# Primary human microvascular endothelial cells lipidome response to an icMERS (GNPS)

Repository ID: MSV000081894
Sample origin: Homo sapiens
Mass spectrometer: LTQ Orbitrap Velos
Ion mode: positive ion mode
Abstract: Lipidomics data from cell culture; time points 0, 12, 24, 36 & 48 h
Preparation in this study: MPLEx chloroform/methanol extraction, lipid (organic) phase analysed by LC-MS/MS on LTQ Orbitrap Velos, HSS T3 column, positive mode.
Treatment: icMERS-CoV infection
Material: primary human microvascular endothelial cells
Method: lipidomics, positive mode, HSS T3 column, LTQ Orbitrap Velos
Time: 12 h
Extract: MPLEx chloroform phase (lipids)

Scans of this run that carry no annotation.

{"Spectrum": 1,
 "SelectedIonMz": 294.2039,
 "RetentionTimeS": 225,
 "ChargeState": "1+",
 "mz_values": [209.1506, 210.1225, 221.0903, 236.1906, 238.0953, 258.2220, 276.2415, 277.1378],
 "intensity_values": [0.03, 0.08, 0.67, 0.04, 0.11, 0.04, 0.29, 1.00]}

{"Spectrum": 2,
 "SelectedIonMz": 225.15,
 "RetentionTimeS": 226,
 "mz_values": [123.1142, 137.1483, 147.1244, 151.0980, 155.1819, 165.1152, 167.1373, 169.1209, 179.1548, 183.1947, 189.1213, 197.0882, 207.1212, 208.1579],
 "intensity_values": [0.06, 0.08, 0.07, 0.09, 0.07, 0.18, 0.14, 0.08, 0.16, 0.06, 0.14, 0.10, 1.00, 0.15]}

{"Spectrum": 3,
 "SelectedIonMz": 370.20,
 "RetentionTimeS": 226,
 "mz_values": [89.0746, 105.0547, 133.0491, 177.0631, 221.1180, 238.1443, 265.1079, 286.1115, 296.1654, 309.2248, 310.2268, 314.1732, 352.2307, 353.2147],
 "intensity_values": [0.06, 0.05, 0.08, 0.18, 0.08, 0.08, 0.20, 0.04, 0.13, 0.05, 0.19, 0.07, 0.33, 1.00]}

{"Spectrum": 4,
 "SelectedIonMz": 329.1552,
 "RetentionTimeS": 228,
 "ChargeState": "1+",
 "mz_values": [123.0584, 137.0506, 139.1028, 181.1086, 183.0534, 195.0985, 197.0962, 211.0646, 237.1523, 239.1594, 253.0271, 255.1273, 269.1704, 311.2058],
 "intensity_values": [0.11, 0.29, 0.10, 0.17, 0.29, 0.14, 0.56, 0.06, 0.05, 0.07, 0.06, 1.00, 0.16, 0.14]}

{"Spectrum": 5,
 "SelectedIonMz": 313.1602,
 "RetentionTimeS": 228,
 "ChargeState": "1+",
 "mz_values": [123.0445, 137.0484, 138.1747, 181.0826, 183.0655, 195.1118, 197.1101, 225.1834, 239.1056, 253.1661, 255.1461, 257.1045, 281.2186, 295.2361],
 "intensity_values": [0.16, 0.21, 0.07, 1.00, 0.37, 0.51, 0.15, 0.09, 0.22, 0.13, 0.60, 0.10, 0.10, 0.22]}

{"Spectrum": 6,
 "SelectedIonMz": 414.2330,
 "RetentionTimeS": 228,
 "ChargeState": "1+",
 "mz_values": [221.1172, 255.1162, 281.2440, 295.1909, 332.1409, 339.2603, 353.2044, 354.2209, 355.1781, 356.1776, 357.1693, 396.2414, 397.2269, 414.2318],
 "intensity_values": [0.02, 0.02, 0.03, 0.02, 0.02, 0.02, 0.04, 0.02, 0.02, 0.04, 0.02, 0.06, 0.13, 1.00]}

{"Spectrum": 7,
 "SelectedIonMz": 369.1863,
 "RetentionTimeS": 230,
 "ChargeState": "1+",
 "mz_values": [123.0357, 137.0760, 177.1044, 181.0917, 183.0644, 197.0862, 221.1275, 235.1147, 237.1342, 287.1495, 295.1549, 309.1868, 311.2256, 351.2691],
 "intensity_values": [0.15, 0.14, 0.25, 0.17, 0.15, 0.32, 0.14, 0.24, 0.57, 0.48, 0.70, 1.00, 0.18, 0.20]}

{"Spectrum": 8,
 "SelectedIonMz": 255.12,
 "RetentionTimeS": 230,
 "mz_values": [104.9916, 123.0410, 137.0566, 138.0646, 181.0827, 183.0619, 195.1368, 197.0775, 197.1137, 223.0940, 237.1830, 255.1190],
 "intensity_values": [0.10, 0.22, 0.05, 0.05, 0.65, 0.02, 0.03, 0.03, 0.03, 0.02, 0.03, 1.00]}

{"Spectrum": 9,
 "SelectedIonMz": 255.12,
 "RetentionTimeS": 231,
 "mz_values": [123.0285, 137.0791, 138.1371, 167.1286, 172.9615, 181.0992, 186.9747, 195.1027, 197.0379, 209.1366, 219.0968, 223.0962, 237.1822, 238.1098],
 "intensity_values": [0.63, 0.37, 0.08, 0.04, 0.06, 1.00, 0.14, 0.21, 0.11, 0.05, 0.07, 0.08, 0.48, 0.07]}

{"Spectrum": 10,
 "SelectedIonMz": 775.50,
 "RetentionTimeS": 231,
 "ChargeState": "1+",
 "mz_values": [398.2396, 399.2430, 400.2456],
 "intensity_values": [0.60, 1.00, 0.57]}

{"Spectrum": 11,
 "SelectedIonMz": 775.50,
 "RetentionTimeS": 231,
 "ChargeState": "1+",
 "mz_values": [398.3698, 399.2926, 400.2098],
 "intensity_values": [0.64, 1.00, 0.57]}

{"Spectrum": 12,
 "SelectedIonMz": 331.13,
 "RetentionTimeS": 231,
 "mz_values": [167.0827, 197.0703, 211.0942, 229.1469, 249.0539, 253.0963, 255.1548, 256.1551, 257.1212, 271.2159, 273.1501, 275.1027, 303.1939, 313.2507],
 "intensity_values": [0.10, 0.21, 0.11, 0.11, 1.00, 0.10, 0.18, 0.15, 0.36, 0.43, 0.11, 0.26, 0.21, 0.49]}

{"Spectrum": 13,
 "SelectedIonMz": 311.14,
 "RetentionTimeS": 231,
 "mz_values": [123.0410, 137.0567, 139.0723, 179.0668, 181.0827, 193.0828, 195.0984, 221.1140, 223.1304, 237.1087, 237.1448, 251.1243, 251.1604, 253.1403],
 "intensity_values": [0.53, 0.21, 0.14, 0.17, 1.00, 0.26, 0.18, 0.14, 0.15, 0.55, 0.18, 0.31, 0.27, 0.26]}

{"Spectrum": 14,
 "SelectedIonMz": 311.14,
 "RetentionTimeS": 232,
 "mz_values": [123.0339, 137.0430, 139.1483, 177.1519, 181.0988, 193.0888, 195.2067, 223.1410, 229.0686, 237.1830, 251.1359, 253.1993, 279.1811, 293.2021],
 "intensity_values": [0.40, 0.26, 0.24, 0.19, 0.86, 0.30, 0.24, 0.32, 0.16, 0.57, 1.00, 0.38, 0.19, 0.59]}

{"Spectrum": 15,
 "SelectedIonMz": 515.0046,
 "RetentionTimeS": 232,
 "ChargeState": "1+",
 "mz_values": [104.9915, 186.9945, 268.9972],
 "intensity_values": [0.34, 1.00, 0.47]}

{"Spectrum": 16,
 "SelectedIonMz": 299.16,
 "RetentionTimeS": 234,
 "mz_values": [123.0410, 135.0023, 139.0724, 167.0671, 167.1036, 181.0824, 183.0621, 211.0934, 217.0441, 217.0800, 217.1166, 225.1457, 255.1322, 299.1592],
 "intensity_values": [0.02, 0.15, 0.01, 0.01, 0.03, 0.02, 0.02, 0.02, 0.01, 0.11, 0.04, 0.04, 0.01, 1.00]}

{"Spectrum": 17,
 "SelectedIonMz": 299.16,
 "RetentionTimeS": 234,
 "mz_values": [122.9537, 135.0267, 167.0598, 181.1097, 183.0695, 197.1966, 211.0706, 217.0295, 225.1023, 239.1477, 243.0387, 267.2229, 271.1614, 281.1628],
 "intensity_values": [0.15, 0.23, 0.51, 0.22, 0.14, 0.12, 0.20, 1.00, 0.36, 0.32, 0.15, 0.16, 0.10, 0.61]}

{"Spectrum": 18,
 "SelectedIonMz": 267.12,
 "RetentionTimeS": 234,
 "mz_values": [123.0956, 136.0775, 153.0870, 169.1557, 179.1315, 185.0787, 193.1034, 197.1847, 207.0672, 209.0545, 221.2314, 231.2199, 235.1394, 249.1576],
 "intensity_values": [0.16, 0.16, 0.13, 0.13, 0.40, 0.13, 0.60, 0.46, 0.19, 0.74, 0.17, 0.19, 0.12, 1.00]}

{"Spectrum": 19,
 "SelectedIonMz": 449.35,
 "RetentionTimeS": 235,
 "mz_values": [164.9199, 306.8505, 376.2581, 449.3484],
 "intensity_values": [0.06, 0.29, 1.00, 0.29]}

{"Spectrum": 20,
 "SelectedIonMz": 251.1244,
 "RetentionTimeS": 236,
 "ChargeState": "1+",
 "mz_values": [123.0800, 123.1159, 128.9529, 149.0592, 151.0724, 163.1089, 178.0855, 191.1428, 193.0828, 205.1215, 233.1156, 233.1513, 251.1241],
 "intensity_values": [0.02, 0.01, 0.03, 0.06, 0.01, 0.02, 0.04, 0.01, 0.37, 0.05, 0.09, 0.03, 1.00]}

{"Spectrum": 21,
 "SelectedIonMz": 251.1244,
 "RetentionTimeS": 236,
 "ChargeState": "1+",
 "mz_values": [117.1588, 123.0545, 129.0563, 149.0758, 163.1689, 167.1062, 175.1654, 191.1736, 193.1076, 195.1170, 205.1719, 209.1048, 215.1180, 233.1102],
 "intensity_values": [0.04, 0.15, 0.05, 0.04, 0.04, 0.03, 0.04, 0.09, 0.39, 0.05, 0.06, 0.11, 0.07, 1.00]}

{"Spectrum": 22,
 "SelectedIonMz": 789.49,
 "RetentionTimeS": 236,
 "mz_values": [398.2393, 414.2345],
 "intensity_values": [1.00, 0.54]}

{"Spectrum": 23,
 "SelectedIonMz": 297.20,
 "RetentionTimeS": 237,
 "mz_values": [151.0720, 165.0876, 181.0828, 195.0981, 227.1243, 297.2019],
 "intensity_values": [0.09, 0.23, 0.04, 1.00, 0.90, 0.79]}

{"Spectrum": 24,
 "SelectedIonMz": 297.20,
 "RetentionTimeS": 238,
 "mz_values": [181.1134, 195.1434, 196.1707, 227.1277, 237.2774, 265.1861, 279.2419],
 "intensity_values": [0.05, 0.16, 0.06, 1.00, 0.03, 0.05, 0.16]}

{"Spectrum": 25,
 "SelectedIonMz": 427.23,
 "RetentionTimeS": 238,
 "mz_values": [123.0410, 164.9196, 181.0826, 183.0621, 195.0980, 221.1135, 235.1295, 255.1193, 279.1548, 295.1502, 306.8500, 353.1919, 367.2414, 427.2305],
 "intensity_values": [0.26, 0.86, 0.32, 0.20, 0.23, 0.24, 0.36, 0.23, 0.19, 0.42, 1.00, 0.30, 0.24, 0.89]}

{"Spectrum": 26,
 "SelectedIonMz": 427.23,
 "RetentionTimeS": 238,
 "mz_values": [171.1340, 177.1510, 195.2084, 235.1396, 255.1467, 279.1133, 293.1833, 295.1765, 307.0244, 353.2789, 367.2208, 395.4175, 409.3486, 410.3650],
 "intensity_values": [0.25, 0.17, 0.24, 0.35, 0.38, 0.17, 0.18, 0.61, 0.21, 0.68, 1.00, 0.22, 0.38, 0.84]}

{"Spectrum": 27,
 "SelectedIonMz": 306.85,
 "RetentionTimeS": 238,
 "mz_values": [164.9198, 249.1818, 306.8501],
 "intensity_values": [1.00, 0.03, 0.21]}

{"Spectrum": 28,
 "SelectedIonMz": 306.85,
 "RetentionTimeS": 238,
 "mz_values": [150.1784, 193.2327, 219.0736, 222.1445, 223.1731, 225.1694, 233.1654, 247.1301, 249.1594, 251.1124, 261.0734, 275.2169, 288.2346, 289.1891],
 "intensity_values": [0.32, 0.11, 0.22, 0.10, 0.09, 0.11, 0.14, 0.49, 0.48, 0.13, 0.11, 0.20, 0.11, 1.00]}

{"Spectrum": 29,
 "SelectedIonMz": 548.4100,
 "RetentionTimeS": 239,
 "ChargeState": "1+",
 "mz_values": [171.1485, 172.1519, 173.1637, 376.2580, 377.2608],
 "intensity_values": [1.00, 0.67, 0.23, 0.15, 0.30]}

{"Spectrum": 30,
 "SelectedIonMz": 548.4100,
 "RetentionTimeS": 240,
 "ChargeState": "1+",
 "mz_values": [171.1806, 172.1422, 173.1382, 376.2959, 377.2680, 531.3654],
 "intensity_values": [1.00, 0.74, 0.61, 0.25, 0.34, 0.07]}

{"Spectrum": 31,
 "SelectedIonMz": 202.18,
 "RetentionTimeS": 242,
 "mz_values": [62.0648, 102.0980, 146.1204, 156.1521, 170.2113, 184.1602, 185.0942],
 "intensity_values": [0.12, 1.00, 0.24, 0.04, 0.08, 0.21, 0.56]}

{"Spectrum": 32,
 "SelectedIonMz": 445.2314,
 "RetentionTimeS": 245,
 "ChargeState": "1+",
 "mz_values": [171.2021, 181.1919, 195.1244, 253.1103, 255.2085, 313.2823, 327.2048, 371.2288, 385.2692, 415.2835, 427.3117, 428.2314, 429.0947, 436.7038],
 "intensity_values": [0.13, 0.19, 0.30, 0.33, 0.26, 0.56, 0.13, 0.68, 0.39, 0.12, 0.19, 0.14, 1.00, 0.36]}

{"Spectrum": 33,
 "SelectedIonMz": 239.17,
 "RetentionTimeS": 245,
 "mz_values": [89.0776, 123.0705, 133.0771, 140.1717, 151.1729, 166.1910, 169.1565, 177.0962, 179.1032, 181.1360, 193.1993, 211.2217, 221.1142, 222.1585],
 "intensity_values": [0.29, 0.18, 0.91, 0.11, 0.12, 0.11, 0.12, 0.35, 0.16, 0.21, 0.13, 0.11, 1.00, 0.18]}

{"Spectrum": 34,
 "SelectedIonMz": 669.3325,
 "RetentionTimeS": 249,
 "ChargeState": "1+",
 "mz_values": [295.3072, 340.0481, 650.7226, 652.2914],
 "intensity_values": [0.77, 0.26, 0.11, 1.00]}

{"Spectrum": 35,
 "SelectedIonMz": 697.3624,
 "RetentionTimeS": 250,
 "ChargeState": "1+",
 "mz_values": [305.3527, 339.9822, 679.2730, 680.3816],
 "intensity_values": [0.19, 0.26, 0.17, 1.00]}

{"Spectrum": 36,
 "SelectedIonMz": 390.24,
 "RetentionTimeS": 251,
 "mz_values": [223.0947, 306.1871, 307.2319, 362.3833, 372.2438],
 "intensity_values": [0.04, 1.00, 0.20, 0.05, 0.06]}

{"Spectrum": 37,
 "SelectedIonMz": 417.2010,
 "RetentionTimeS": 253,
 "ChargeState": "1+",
 "mz_values": [233.0911, 252.3194, 255.1350, 270.8676, 284.7802, 326.9802, 335.2492, 343.1384, 361.3056, 371.2839, 385.2393, 399.4272, 400.2449, 400.9594],
 "intensity_values": [0.33, 0.28, 0.40, 0.79, 0.57, 0.77, 0.33, 0.30, 0.71, 0.40, 0.51, 1.00, 0.72, 0.41]}

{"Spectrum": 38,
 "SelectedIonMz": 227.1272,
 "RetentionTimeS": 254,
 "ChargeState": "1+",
 "mz_values": [123.0905, 125.0284, 139.1182, 140.1277, 141.0684, 153.0515, 163.1819, 165.1790, 167.0963, 169.1013, 181.1895, 191.1788, 197.2069, 209.1378],
 "intensity_values": [0.06, 0.04, 0.04, 0.05, 0.03, 0.08, 0.09, 0.07, 0.08, 0.73, 0.16, 0.22, 0.03, 1.00]}

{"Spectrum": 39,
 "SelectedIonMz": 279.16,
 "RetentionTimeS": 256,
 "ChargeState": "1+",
 "mz_values": [123.0804, 123.1159, 137.0954, 149.0227, 149.0590, 189.7828, 219.1723, 221.1137, 223.1190, 248.9733, 250.9526, 261.1468, 261.1830, 262.9857],
 "intensity_values": [0.04, 0.04, 0.07, 0.76, 0.07, 0.04, 0.04, 0.11, 0.05, 1.00, 0.27, 0.06, 0.06, 0.03]}

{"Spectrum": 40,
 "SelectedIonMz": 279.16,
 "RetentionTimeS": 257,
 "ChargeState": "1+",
 "mz_values": [149.0307, 205.0741, 243.2527, 261.1940],
 "intensity_values": [0.20, 1.00, 0.04, 0.12]}

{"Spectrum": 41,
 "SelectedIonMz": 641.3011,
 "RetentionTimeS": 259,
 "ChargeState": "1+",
 "mz_values": [249.1958, 267.2022, 340.0288, 542.6161, 544.9709, 580.3457, 606.3572, 611.4283, 619.7211, 622.4827, 623.6144, 624.2913, 632.8660, 633.5965],
 "intensity_values": [0.04, 0.44, 0.28, 0.06, 0.04, 0.04, 0.04, 0.08, 0.07, 0.06, 0.30, 1.00, 0.28, 0.14]}

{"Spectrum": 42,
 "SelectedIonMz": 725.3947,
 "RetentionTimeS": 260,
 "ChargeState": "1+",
 "mz_values": [333.2841, 340.0042, 351.2897, 706.9214, 708.3130, 716.5903],
 "intensity_values": [0.19, 0.15, 0.79, 0.16, 1.00, 0.06]}

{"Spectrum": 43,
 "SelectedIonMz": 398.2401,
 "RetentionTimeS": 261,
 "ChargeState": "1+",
 "mz_values": [143.1269, 160.1199, 171.1508, 337.3810, 338.3134, 339.1879, 340.4098, 353.3155, 355.2405, 363.1374, 366.3813, 380.2613, 381.2503, 389.9135],
 "intensity_values": [0.18, 0.67, 0.08, 0.15, 0.46, 0.09, 0.56, 0.16, 0.08, 0.30, 0.08, 0.51, 0.75, 1.00]}

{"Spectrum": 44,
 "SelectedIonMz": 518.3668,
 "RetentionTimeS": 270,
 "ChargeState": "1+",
 "mz_values": [142.1583, 143.1172, 143.1617],
 "intensity_values": [0.29, 1.00, 0.11]}

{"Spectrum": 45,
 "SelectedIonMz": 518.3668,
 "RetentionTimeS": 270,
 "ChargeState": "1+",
 "mz_values": [142.1181, 143.0742, 387.1620, 501.3126, 509.7763],
 "intensity_values": [0.13, 1.00, 0.04, 0.11, 0.04]}

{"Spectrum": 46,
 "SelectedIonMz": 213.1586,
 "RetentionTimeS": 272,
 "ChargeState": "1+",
 "mz_values": [99.1238, 138.1343, 139.0924, 140.1090, 153.1042, 155.1459, 156.1646, 157.1396, 167.2025, 177.1242, 185.1724, 195.1239, 196.2452],
 "intensity_values": [0.03, 1.00, 0.03, 0.06, 0.27, 0.09, 0.05, 0.04, 0.07, 0.07, 0.09, 0.57, 0.04]}

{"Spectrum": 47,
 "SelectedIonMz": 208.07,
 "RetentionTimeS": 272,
 "mz_values": [98.0841, 126.1288, 132.0719, 140.1676, 150.1515, 162.1326, 180.1927, 190.1448],
 "intensity_values": [0.08, 0.64, 0.04, 0.03, 0.05, 0.03, 1.00, 0.18]}

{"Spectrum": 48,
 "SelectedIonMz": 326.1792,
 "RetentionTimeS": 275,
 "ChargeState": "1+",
 "mz_values": [89.0484, 133.0742, 177.0841, 221.0656, 255.1035, 309.1022, 326.1809],
 "intensity_values": [0.04, 0.19, 0.04, 0.32, 0.04, 1.00, 0.04]}

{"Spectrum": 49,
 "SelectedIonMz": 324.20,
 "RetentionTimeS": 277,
 "mz_values": [140.0552, 152.1438, 165.1476, 193.1408, 209.0974, 211.1877, 251.2049, 253.1984, 255.1685, 267.1566, 279.3132, 289.1941, 306.2321, 307.2070],
 "intensity_values": [0.11, 0.17, 0.12, 0.08, 0.12, 0.20, 0.08, 0.08, 1.00, 0.11, 0.12, 0.21, 0.41, 0.24]}

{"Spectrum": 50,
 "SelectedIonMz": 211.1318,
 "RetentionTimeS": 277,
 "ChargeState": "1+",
 "mz_values": [109.1006, 119.0847, 123.0798, 123.1161, 127.0748, 137.0954, 147.1162, 151.1111, 153.0904, 165.1266, 165.1630, 175.1111, 193.1215, 211.1314],
 "intensity_values": [0.12, 0.06, 0.14, 0.10, 0.08, 0.08, 0.28, 1.00, 0.08, 0.15, 0.08, 0.14, 0.47, 0.61]}

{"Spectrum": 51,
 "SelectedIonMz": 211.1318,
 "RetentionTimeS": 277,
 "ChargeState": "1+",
 "mz_values": [109.0768, 123.1418, 137.0515, 147.1338, 151.0824, 153.0833, 165.1225, 169.1164, 175.1084, 193.1401],
 "intensity_values": [0.05, 0.04, 0.03, 0.39, 0.11, 0.07, 0.18, 0.08, 0.13, 1.00]}

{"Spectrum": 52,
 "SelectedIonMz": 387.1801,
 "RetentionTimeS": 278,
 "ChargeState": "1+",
 "mz_values": [105.0693, 123.0411, 171.1485, 175.0148, 181.0829, 183.0621, 195.0985, 255.1192, 313.1609, 331.1289],
 "intensity_values": [1.00, 0.03, 0.03, 0.04, 0.06, 0.11, 0.07, 0.16, 0.04, 0.08]}

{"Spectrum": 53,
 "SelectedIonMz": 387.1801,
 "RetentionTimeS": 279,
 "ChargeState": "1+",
 "mz_values": [105.0420, 127.0842, 171.1543, 181.0950, 183.0519, 195.0683, 255.1170, 263.0637, 265.1325, 281.0771, 313.1707, 327.2812, 331.1477, 369.2836],
 "intensity_values": [1.00, 0.16, 0.23, 0.09, 0.14, 0.18, 0.42, 0.15, 0.09, 0.44, 0.22, 0.09, 0.48, 0.10]}

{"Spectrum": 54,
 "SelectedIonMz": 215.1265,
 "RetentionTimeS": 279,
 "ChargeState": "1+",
 "mz_values": [74.0562, 95.1305, 97.0996, 101.0789, 121.1610, 123.1158, 137.1692, 155.1047, 157.1505, 179.2137, 181.1463, 187.1452, 197.1420, 198.2508],
 "intensity_values": [0.05, 0.12, 1.00, 0.06, 0.15, 0.46, 0.07, 0.17, 0.13, 0.06, 0.14, 0.14, 0.28, 0.08]}

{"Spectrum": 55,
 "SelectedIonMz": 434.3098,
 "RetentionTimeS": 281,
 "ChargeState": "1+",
 "mz_values": [228.1490, 271.7924, 329.1553, 337.8141, 353.2314, 359.7909, 376.2737, 382.0697, 389.1623, 399.3395, 404.1592, 416.3241, 417.2681, 425.9472],
 "intensity_values": [0.08, 0.06, 0.11, 0.07, 0.06, 0.11, 1.00, 0.16, 0.15, 0.07, 0.17, 0.27, 0.16, 0.39]}

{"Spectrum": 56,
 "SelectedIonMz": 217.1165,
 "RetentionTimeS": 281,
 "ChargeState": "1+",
 "mz_values": [83.0388, 98.0659, 111.0616, 113.1082, 138.0960, 153.1661, 155.0562, 156.1096, 172.0886, 173.0908, 187.1105, 189.1060, 199.1106, 200.1399],
 "intensity_values": [0.38, 1.00, 0.14, 0.39, 0.57, 0.09, 0.61, 0.51, 0.29, 0.53, 0.55, 0.10, 0.51, 0.08]}

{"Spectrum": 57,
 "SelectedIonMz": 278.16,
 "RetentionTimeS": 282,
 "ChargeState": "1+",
 "mz_values": [99.0085, 101.1305, 115.1148, 137.1299, 143.0752, 181.1893, 204.1294, 215.0683, 220.0617, 221.1586, 222.1035, 243.2251, 260.1624, 261.1699],
 "intensity_values": [0.07, 0.07, 0.12, 0.07, 0.11, 0.13, 0.22, 1.00, 0.06, 0.08, 0.22, 0.24, 0.66, 0.34]}

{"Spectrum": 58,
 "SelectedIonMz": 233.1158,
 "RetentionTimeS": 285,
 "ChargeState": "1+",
 "mz_values": [121.0277, 149.0591, 205.1214, 233.1164],
 "intensity_values": [0.03, 0.78, 1.00, 0.48]}

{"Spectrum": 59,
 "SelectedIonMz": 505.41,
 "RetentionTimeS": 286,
 "mz_values": [130.1258, 376.2379, 376.8485, 433.1494, 462.2534, 475.2085, 476.1907, 488.2125],
 "intensity_values": [0.97, 1.00, 0.03, 0.07, 0.04, 0.23, 0.13, 0.08]}

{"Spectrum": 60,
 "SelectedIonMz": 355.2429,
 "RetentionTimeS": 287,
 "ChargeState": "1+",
 "mz_values": [165.0951, 195.0848, 209.0928, 241.1662, 277.1862, 285.1154, 309.1963, 337.2531],
 "intensity_values": [0.06, 0.51, 0.04, 1.00, 0.14, 0.79, 0.04, 0.04]}
